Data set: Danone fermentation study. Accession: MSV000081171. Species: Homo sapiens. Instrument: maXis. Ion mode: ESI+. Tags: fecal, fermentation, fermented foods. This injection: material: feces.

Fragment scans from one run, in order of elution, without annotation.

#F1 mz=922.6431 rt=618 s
922.6359 [999] | 919.2982 [393] | 920.6619 [349] | 685.4332 [285] | 919.6418 [277] | 257.1333 [230] | 920.1778 [178] | 918.1965 [161] | 686.4398 [153] | 918.9870 [153]
919.8665 [153] | 919.9982 [135] | 918.6328 [116] | 843.5701 [114]

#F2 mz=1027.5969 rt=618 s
365.1360 [999] | 366.1419 [211] | 685.4379 [153] | 1025.6613 [151]

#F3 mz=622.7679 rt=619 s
619.3705 [999] | 622.7595 [752] | 620.3715 [648] | 87.0432 [170] | 235.1602 [168] | 619.4442 [130] | 226.9474 [128] | 337.1033 [119] | 371.2521 [113] | 573.3695 [99]
206.1316 [82] | 244.1602 [80] | 99.0781 [77] | 619.2924 [77]

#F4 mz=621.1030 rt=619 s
619.3657 [999] | 617.9049 [186] | 617.4274 [79] | 618.9286 [70] | 618.4051 [67] | 573.3326 [66] | 243.0622 [63] | 578.9986 [63] | 573.3666 [60] | 515.3239 [57]
101.0928 [52] | 258.1584 [52] | 302.2005 [51] | 337.1337 [50]

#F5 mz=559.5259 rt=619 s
158.9651 [999] | 556.3932 [825] | 515.3203 [720] | 226.9493 [627] | 90.9726 [604] | 557.3612 [558] | 557.4011 [488] | 411.0051 [395] | 333.3356 [360] | 365.9464 [360]
139.0759 [302] | 282.2852 [302] | 401.2706 [302] | 322.2751 [290]

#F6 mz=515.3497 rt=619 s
515.3552 [999] | 513.3837 [102] | 513.3477 [83] | 512.3813 [64] | 256.2630 [57] | 117.1193 [53] | 475.0235 [52] | 229.0396 [50] | 345.9835 [50] | 200.9601 [46]
227.0627 [44] | 474.9635 [44] | 347.0327 [42] | 353.9741 [42]

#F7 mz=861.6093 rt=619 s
861.6055 [999] | 859.5901 [660] | 858.5739 [429] | 656.9713 [260] | 196.1667 [237] | 860.0604 [237] | 857.6281 [231] | 81.0314 [214] | 586.0005 [214] | 859.0201 [214]
846.5613 [203] | 802.8766 [197] | 859.5153 [197] | 305.8793 [192]

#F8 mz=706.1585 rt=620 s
365.1357 [999] | 704.4779 [196] | 703.8168 [111] | 117.0873 [100] | 305.8725 [97] | 366.1423 [83] | 687.8071 [82] | 439.2035 [73] | 325.8781 [68] | 704.6307 [55]
686.4456 [53] | 230.1189 [49] | 703.8632 [48] | 267.1787 [47]

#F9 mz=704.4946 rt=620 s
365.1415 [999] | 337.1052 [229] | 366.1337 [206] | 226.9554 [141] | 257.1636 [123] | 702.1501 [108] | 648.5648 [106] | 700.8018 [98] | 307.9584 [96] | 365.0823 [93]
664.8085 [93] | 380.2487 [91] | 545.3950 [86] | 99.0817 [81]

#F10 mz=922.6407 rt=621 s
922.6332 [999] | 919.3069 [484] | 918.9586 [440] | 920.1664 [316] | 920.6685 [253] | 919.6503 [206] | 918.6281 [201] | 919.9699 [195] | 918.3238 [182] | 158.9656 [176]
157.1242 [171] | 678.0002 [168] | 699.4828 [127] | 565.9871 [124]

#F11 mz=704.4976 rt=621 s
365.1365 [999] | 366.1398 [251] | 337.1022 [182] | 686.8134 [119] | 81.0322 [110] | 702.4948 [108] | 702.6439 [84] | 669.9266 [82] | 184.8960 [71] | 286.1407 [71]
412.2798 [67] | 686.6266 [63] | 552.3647 [61] | 545.3582 [58]

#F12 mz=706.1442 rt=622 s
706.1416 [999] | 365.1346 [802] | 704.4872 [329] | 704.1560 [163] | 87.0437 [157] | 366.1349 [151] | 703.8112 [141] | 244.1684 [83] | 337.1058 [78] | 337.0757 [77]
687.1371 [70] | 273.1863 [66] | 702.4989 [66] | 699.4870 [60]

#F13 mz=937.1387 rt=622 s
937.1422 [999] | 935.1739 [233] | 933.1698 [111] | 934.6505 [111] | 914.1398 [98] | 934.1606 [84] | 913.6254 [79] | 915.1625 [73] | 903.2817 [72] | 399.2733 [68]
901.4633 [66] | 534.4261 [64] | 862.2721 [64] | 452.8034 [63]

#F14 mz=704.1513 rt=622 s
365.1360 [999] | 704.1536 [759] | 87.0431 [448] | 81.0321 [401] | 175.1353 [319] | 701.4103 [260] | 366.1607 [232] | 258.1613 [189] | 366.1442 [185] | 701.9917 [165]
373.2379 [161] | 669.4225 [161] | 325.8864 [153] | 430.2820 [145]

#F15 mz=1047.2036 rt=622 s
1047.2017 [999] | 1044.7350 [207] | 1045.2343 [142] | 200.1263 [110] | 1023.6958 [93] | 145.0869 [87] | 1044.2429 [65] | 803.8849 [59] | 87.0403 [58] | 1025.0670 [58]
960.1777 [55] | 203.1171 [47] | 284.9113 [47] | 931.6640 [46]

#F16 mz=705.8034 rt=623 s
705.8015 [999] | 365.1357 [509] | 704.1547 [267] | 703.8106 [166] | 366.1357 [122] | 258.1693 [112] | 175.1313 [107] | 229.1349 [81] | 87.0444 [77] | 215.1446 [77]
81.0277 [73] | 337.1042 [58] | 703.4970 [58] | 702.5095 [53]

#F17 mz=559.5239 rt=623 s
559.5174 [999] | 87.0456 [41] | 226.9499 [35] | 90.9753 [30] | 140.0765 [28] | 515.3307 [27] | 518.8964 [24] | 256.2668 [22] | 342.7113 [22] | 371.2468 [22]
205.0961 [21] | 296.1810 [21] | 445.2935 [21] | 184.8899 [20]

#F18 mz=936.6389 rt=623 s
936.6362 [999] | 934.6657 [292] | 932.6428 [276] | 934.1602 [264] | 157.1197 [189] | 932.1488 [154] | 383.2521 [124] | 934.9955 [122] | 914.1461 [118] | 913.6450 [101]
933.3871 [90] | 337.1228 [86] | 817.0869 [86] | 934.5915 [86]

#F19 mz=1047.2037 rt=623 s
1047.2084 [999] | 1045.2327 [421] | 1045.7000 [236] | 87.0446 [225] | 1044.2162 [162] | 1044.7642 [160] | 690.1871 [78] | 88.0507 [74] | 1024.2784 [72] | 1020.5563 [69]
458.8674 [65] | 1025.2084 [65] | 543.4218 [63] | 844.0540 [63]

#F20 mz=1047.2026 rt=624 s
1047.2052 [999] | 1044.2261 [224] | 1044.7372 [217] | 87.0458 [180] | 1045.2246 [173] | 365.1344 [91] | 996.6813 [60] | 1024.1908 [60] | 216.9300 [47] | 417.2513 [45]
707.4613 [45] | 804.5506 [45] | 989.4021 [45] | 217.1785 [44]

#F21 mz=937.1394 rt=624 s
937.1381 [999] | 934.6689 [286] | 934.1550 [242] | 914.1327 [122] | 935.1655 [122] | 935.0923 [120] | 935.2150 [107] | 934.5981 [97] | 933.1520 [92] | 902.6118 [76]
337.1075 [72] | 934.2150 [72] | 893.6061 [71] | 933.8282 [71]

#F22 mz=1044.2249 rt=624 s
1044.2150 [999] | 87.0451 [760] | 99.0809 [239] | 1041.7534 [239] | 226.9460 [200] | 1024.2257 [191] | 995.1903 [182] | 545.3610 [178] | 1040.1915 [174] | 257.1378 [165]
256.1685 [161] | 1042.2703 [156] | 300.0541 [148] | 145.0858 [135]

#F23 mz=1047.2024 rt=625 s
1047.2078 [999] | 1044.7274 [393] | 1044.2296 [192] | 1045.2233 [182] | 87.0414 [120] | 1024.2230 [82] | 1023.6998 [63] | 383.2708 [53] | 1024.7014 [53] | 117.0900 [45]
198.1223 [42] | 1017.6987 [41] | 1025.7142 [41] | 1025.2211 [40]

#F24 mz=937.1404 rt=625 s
937.1402 [999] | 935.1723 [234] | 157.1254 [165] | 934.1584 [160] | 934.6377 [120] | 934.6689 [110] | 914.1515 [100] | 913.6309 [90] | 337.1064 [86] | 746.2833 [78]
932.1151 [76] | 206.1359 [62] | 497.3369 [62] | 758.5587 [62]

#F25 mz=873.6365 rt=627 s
559.5178 [999] | 560.5228 [494] | 87.0444 [69] | 561.5256 [55] | 337.0998 [50] | 870.6223 [50] | 849.9497 [43]

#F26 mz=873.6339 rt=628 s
559.5172 [999] | 560.5224 [349] | 561.5248 [85] | 870.5975 [79] | 870.0870 [58] | 821.8976 [54] | 417.2389 [45] | 337.0998 [44] | 87.0438 [41]

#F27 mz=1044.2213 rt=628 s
1044.2257 [999] | 87.0432 [722] | 203.1287 [250] | 1023.7028 [234] | 1024.6998 [225] | 1024.1855 [211] | 175.1354 [202] | 261.1704 [189] | 417.2312 [133] | 1041.5364 [133]
1001.6925 [127] | 1025.2001 [124] | 1041.7528 [124] | 117.0892 [117]

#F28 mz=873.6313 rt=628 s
559.5154 [999] | 560.5177 [351] | 87.0456 [126] | 337.1001 [116] | 561.5295 [87] | 871.1331 [76] | 870.5959 [67] | 803.8722 [57] | 849.5632 [56] | 870.0900 [56]
803.2254 [47] | 621.4313 [45]

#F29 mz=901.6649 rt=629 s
559.5183 [999] | 899.9639 [546] | 899.6174 [439] | 560.5200 [305] | 365.1339 [129] | 898.3042 [128] | 87.0411 [120] | 302.2130 [106] | 117.0936 [96] | 226.9519 [93]
878.6002 [87] | 612.4145 [77] | 898.9326 [74] | 879.9250 [73]

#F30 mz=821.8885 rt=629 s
821.8899 [999] | 819.8967 [320] | 820.2430 [253] | 87.0436 [228] | 559.5081 [163] | 818.9033 [140] | 803.2285 [138] | 560.5128 [127] | 818.5929 [125] | 817.5037 [112]
500.2546 [99] | 261.1619 [95] | 417.2469 [90] | 175.1299 [86]

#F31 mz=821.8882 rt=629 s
821.8845 [999] | 820.2364 [871] | 819.8962 [390] | 818.8875 [249] | 559.5189 [236] | 87.0447 [233] | 802.2147 [219] | 101.1001 [210] | 807.2426 [193] | 818.5753 [177]
175.1362 [170] | 769.8472 [164] | 560.5306 [160] | 226.9478 [151]

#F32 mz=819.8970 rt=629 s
816.0623 [999] | 815.5537 [616] | 819.9019 [564] | 87.0458 [523] | 816.5645 [435] | 797.5669 [302] | 81.0314 [285] | 816.2098 [221] | 560.5194 [215] | 121.1080 [209]
705.8027 [203] | 806.2164 [198] | 287.1806 [192] | 496.3241 [192]

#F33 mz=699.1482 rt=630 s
87.0436 [999] | 560.5278 [679] | 559.5232 [522] | 117.0899 [492] | 371.2418 [433] | 244.1642 [404] | 696.4647 [349] | 229.1410 [305] | 81.0299 [300] | 175.1355 [300]
697.5496 [300] | 200.1183 [295] | 260.1893 [295] | 561.5253 [295]

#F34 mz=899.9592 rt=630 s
899.9570 [999] | 559.5159 [783] | 897.9767 [321] | 365.1427 [273] | 898.2907 [246] | 560.5213 [189] | 896.9809 [167] | 879.9182 [159] | 897.1231 [159] | 815.0386 [138]
802.9006 [130] | 337.1127 [127] | 814.5301 [124] | 467.8159 [122]

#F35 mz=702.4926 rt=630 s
698.9547 [999] | 699.4827 [922] | 87.0415 [840] | 200.1221 [812] | 365.1323 [701] | 248.1648 [668] | 203.1260 [643] | 175.1335 [600] | 699.9631 [600] | 273.1871 [581]
215.1495 [495] | 117.0915 [485] | 267.1786 [380] | 233.1730 [346]

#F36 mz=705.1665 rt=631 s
365.1366 [999] | 87.0437 [590] | 705.1637 [417] | 81.0305 [399] | 186.1233 [328] | 117.0906 [307] | 200.1234 [299] | 702.4904 [275] | 215.1459 [255] | 366.1420 [245]
229.1435 [216] | 175.1335 [208] | 244.1672 [192] | 233.1758 [190]

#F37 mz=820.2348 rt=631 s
87.0442 [999] | 818.5672 [549] | 820.2358 [429] | 816.0485 [356] | 816.5695 [356] | 99.0835 [251] | 626.4155 [246] | 803.2289 [230] | 806.8973 [220] | 226.9544 [214]
815.7979 [209] | 816.8956 [209] | 817.5830 [209] | 742.9980 [183]

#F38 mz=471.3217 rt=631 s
337.1041 [999] | 301.0062 [538] | 337.0689 [538] | 379.9843 [507] | 210.9916 [476] | 469.3860 [476] | 405.2912 [461] | 205.0417 [446] | 362.9948 [400] | 380.9729 [400]
80.9482 [384] | 189.0108 [384] | 164.9331 [369] | 338.9825 [353]

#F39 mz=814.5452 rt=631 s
812.5825 [999] | 812.0670 [794] | 812.8974 [659] | 522.8743 [635] | 87.0428 [613] | 790.2945 [533] | 713.3383 [522] | 811.3163 [511] | 726.4495 [477] | 771.4705 [466]
376.9072 [420] | 812.2121 [420] | 811.9772 [409] | 609.3857 [374]

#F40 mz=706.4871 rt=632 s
706.4828 [999] | 365.1353 [179] | 87.0447 [134] | 704.4856 [105] | 704.1546 [98] | 703.8168 [89] | 704.8288 [79] | 229.1443 [74] | 117.0887 [57] | 215.1495 [45]
186.1223 [45] | 366.1363 [44] | 81.0309 [43] | 248.1665 [43]

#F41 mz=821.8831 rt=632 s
821.8876 [999] | 820.2361 [470] | 819.9150 [219] | 818.5781 [202] | 81.0298 [179] | 819.6122 [167] | 685.4378 [104] | 559.5198 [96] | 819.8428 [96] | 818.9077 [79]
686.4244 [77] | 769.1603 [73] | 819.7883 [72] | 819.9950 [72]

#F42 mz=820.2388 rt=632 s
820.2329 [999] | 816.0619 [462] | 816.5679 [462] | 203.1251 [390] | 818.5860 [390] | 87.0430 [366] | 818.2589 [239] | 337.1086 [215] | 815.5473 [215] | 817.6065 [207]
481.3153 [195] | 781.4830 [191] | 806.2437 [183] | 817.0712 [179]

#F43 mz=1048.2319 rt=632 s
1048.2200 [999] | 1046.7043 [948] | 1045.2400 [252] | 87.0437 [137] | 1044.7312 [131] | 1044.2484 [128] | 1024.2177 [116] | 1044.2032 [88] | 1046.2974 [86] | 1045.7329 [84]
1023.7009 [77] | 1046.2432 [69] | 1046.6002 [65] | 255.1560 [58]

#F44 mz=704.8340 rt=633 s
365.1357 [999] | 704.8326 [657] | 117.0908 [555] | 87.0436 [374] | 247.8284 [272] | 244.1606 [269] | 273.1910 [225] | 175.1378 [196] | 186.1229 [196] | 302.2117 [190]
81.0328 [187] | 669.9437 [175] | 215.1474 [172] | 157.1120 [169]

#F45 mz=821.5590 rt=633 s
821.5515 [999] | 819.8981 [219] | 87.0449 [188] | 806.8790 [154] | 806.5416 [112] | 802.8798 [109] | 818.0425 [104] | 803.5285 [102] | 818.5853 [100] | 157.1181 [85]
380.2271 [79] | 820.0225 [76] | 819.5847 [74] | 226.9495 [67]

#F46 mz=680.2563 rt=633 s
365.1354 [999] | 337.1049 [558] | 366.1398 [380] | 677.4069 [340] | 338.1038 [161] | 678.4146 [159] | 663.4534 [117] | 495.2578 [46] | 632.4324 [46]

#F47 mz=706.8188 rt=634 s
706.8188 [999] | 365.1361 [434] | 704.4864 [235] | 704.8247 [214] | 704.1500 [169] | 117.0913 [113] | 703.8159 [111] | 175.1319 [105] | 81.0313 [93] | 87.0430 [78]
704.4428 [72] | 244.1675 [71] | 200.1193 [68] | 705.1678 [65]

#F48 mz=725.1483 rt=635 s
685.4333 [999] | 725.1483 [465] | 686.4360 [332] | 706.4783 [211] | 87.0438 [203] | 723.4960 [203] | 706.1483 [136] | 337.0986 [93] | 709.4602 [87] | 722.5256 [74]
101.0734 [71] | 707.1556 [71] | 721.5051 [71] | 721.6077 [71]

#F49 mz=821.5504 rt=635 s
821.5500 [999] | 87.0451 [175] | 818.5828 [130] | 818.9073 [95] | 803.2496 [87] | 819.9147 [82] | 226.9541 [78] | 203.1269 [73] | 90.9733 [70] | 414.2693 [70]
423.7626 [65] | 685.4207 [64] | 793.0325 [64] | 818.0763 [64]

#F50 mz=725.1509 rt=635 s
685.4370 [999] | 686.4404 [510] | 725.1480 [416] | 723.4926 [254] | 723.1592 [156] | 722.5180 [144] | 87.0431 [124] | 117.0924 [113] | 721.6118 [95] | 587.5540 [92]
723.6013 [88] | 706.4849 [87] | 706.1536 [67] | 721.5427 [58]

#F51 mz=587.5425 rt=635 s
587.5477 [999] | 337.0995 [52] | 583.8992 [47] | 352.8956 [44] | 197.0264 [40] | 420.7182 [40] | 355.1482 [39] | 80.9496 [36] | 585.3334 [36] | 217.0080 [35]
186.1242 [34] | 585.2019 [33] | 291.0390 [31] | 584.3997 [31]

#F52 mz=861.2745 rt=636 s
861.2653 [999] | 859.6023 [226] | 858.6070 [127] | 371.2440 [121] | 437.2883 [109] | 859.0828 [109] | 559.5162 [99] | 859.6525 [99] | 857.9769 [95] | 858.9213 [92]
255.1519 [90] | 694.5267 [90] | 101.0948 [88] | 729.0160 [88]

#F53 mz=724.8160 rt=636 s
685.4351 [999] | 724.8118 [842] | 686.4386 [431] | 723.1533 [182] | 721.5137 [136] | 687.4495 [135] | 87.0426 [128] | 722.6239 [116] | 337.1054 [114] | 233.1707 [100]
721.6171 [97] | 722.1884 [93] | 684.9855 [85] | 722.4971 [72]

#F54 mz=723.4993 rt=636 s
685.4381 [999] | 87.0430 [213] | 721.6169 [211] | 686.4481 [199] | 721.5114 [166] | 723.4958 [136] | 720.4893 [112] | 720.8340 [101] | 229.1531 [92] | 706.1604 [87]
720.1638 [84] | 301.8537 [81] | 203.1250 [78] | 719.9897 [74]

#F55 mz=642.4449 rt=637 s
640.4075 [999] | 642.4484 [463] | 640.9133 [360] | 311.2954 [95] | 81.0298 [81] | 89.0599 [81] | 337.1047 [75] | 638.9449 [74] | 133.0849 [72] | 200.9490 [58]
283.2608 [58] | 639.4713 [55] | 640.5461 [52] | 225.7382 [51]

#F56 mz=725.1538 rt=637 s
685.4335 [999] | 725.1510 [881] | 87.0438 [332] | 686.4405 [230] | 723.4964 [150] | 723.1712 [133] | 722.5079 [87] | 721.5137 [83] | 258.1686 [73] | 722.1920 [73]
687.4560 [69] | 705.4614 [68] | 722.6025 [67] | 337.0877 [62]

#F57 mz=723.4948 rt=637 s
685.4349 [999] | 721.4998 [372] | 686.4394 [345] | 87.0428 [305] | 721.6042 [227] | 337.1031 [185] | 721.4482 [164] | 229.1477 [156] | 226.9515 [139] | 720.9997 [105]
501.3240 [103] | 200.1195 [101] | 364.2369 [99] | 663.4415 [99]

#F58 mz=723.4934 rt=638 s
685.4324 [999] | 723.5004 [519] | 686.4423 [478] | 87.0431 [381] | 721.4863 [288] | 720.5361 [166] | 721.5938 [150] | 233.1741 [136] | 337.1030 [127] | 258.1633 [122]
719.5695 [120] | 720.4991 [111] | 380.2474 [109] | 704.4630 [106]

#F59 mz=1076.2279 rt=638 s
1076.2257 [999] | 1073.2416 [174] | 1074.2554 [137] | 1052.7004 [129] | 87.0425 [126] | 1073.7336 [100] | 1053.2308 [71] | 203.1260 [70] | 226.9470 [68] | 1074.1868 [65]
1073.6409 [62] | 1073.0371 [55] | 989.1770 [51] | 694.6432 [49]

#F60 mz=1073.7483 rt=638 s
1073.7407 [999] | 1071.6774 [425] | 705.8248 [346] | 87.0430 [299] | 1053.2220 [283] | 871.7540 [275] | 818.8020 [268] | 844.0873 [268] | 145.0857 [244] | 1052.7062 [244]
459.2714 [236] | 939.4928 [236] | 366.1386 [228] | 706.4951 [228]
